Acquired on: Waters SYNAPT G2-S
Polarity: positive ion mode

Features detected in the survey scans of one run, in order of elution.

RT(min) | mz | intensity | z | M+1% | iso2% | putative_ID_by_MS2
0.71 | 203.0523 | 4.6e5 | - | - | - |
0.71 | 156.0422 | 1.9e5 | - | - | - |
0.71 | 140.0683 | 1.5e5 | - | - | - |
0.71 | 257.1465 | 1.0e5 | - | - | - |
0.71 | 118.0866 | 9.3e4 | - | - | - |
0.71 | 110.0715 | 2.1e4 | - | - | - |
0.78 | 381.0779 | 4.9e5 | 1 | 12 | 8 |
0.78 | 380.0936 | 5.6e4 | - | - | - |
0.78 | 613.1561 | 5.4e4 | 1 | 26 | - |
0.86 | 246.1806 | 1.4e5 | - | - | - |
0.86 | 104.1073 | 9.7e4 | 1 | 7 | - |
0.92 | 123.0555 | 2.2e5 | 1 | 6 | - |
0.92 | 212.8514 | 2.3e4 | - | - | - |
0.92 | 196.8776 | 2.0e4 | - | - | - |
1.01 | 184.0734 | 2.1e5 | 1 | 5 | - |
1.01 | 162.1126 | 2.1e5 | 1 | 7 | - |
1.01 | 258.1096 | 2.9e4 | - | - | - |
1.01 | 103.0393 | 1.5e4 | - | - | - |
1.01 | 386.0238 | 1.5e4 | - | - | - |
1.07 | 365.1042 | 2.7e5 | 1 | 13 | - |
1.07 | 527.1560 | 2.5e5 | 1 | 18 | - |
1.07 | 186.1060 | 1.4e5 | 1 | 10 | 5 |
1.07 | 118.0866 | 9.8e4 | 1 | 6 | - |
1.07 | 230.0955 | 8.2e4 | 1 | 14 | - |
1.07 | 705.1812 | 6.3e4 | 1 | 26 | 14 |
1.07 | 132.0771 | 3.2e4 | - | - | - |
1.07 | 127.0329 | 2.6e4 | - | - | - |
1.07 | 144.1022 | 1.8e4 | - | - | - |
1.13 | 348.0694 | 2.7e5 | 1 | 11 | - |
1.13 | 689.2077 | 1.4e5 | 1 | 26 | 7 |
1.13 | 136.0621 | 1.0e5 | 1 | 9 | - |
1.13 | 204.1230 | 2.8e4 | 1 | 11 | - |
1.21 | 535.1610 | 3.3e4 | - | - | - |
1.27 | 137.0461 | 5.9e5 | - | - | - |
1.27 | 120.0813 | 3.3e5 | 1 | 8 | - |
1.27 | 371.1118 | 4.4e4 | 1 | 19 | 6 |
1.27 | 103.0547 | 4.0e4 | 1 | 10 | - |
1.27 | 370.0510 | 3.8e4 | 1 | 10 | 5 | C10H14N5NaO7P+
1.27 | 119.0357 | 2.1e4 | - | - | - |
1.27 | 152.0568 | 2.0e4 | - | - | - |
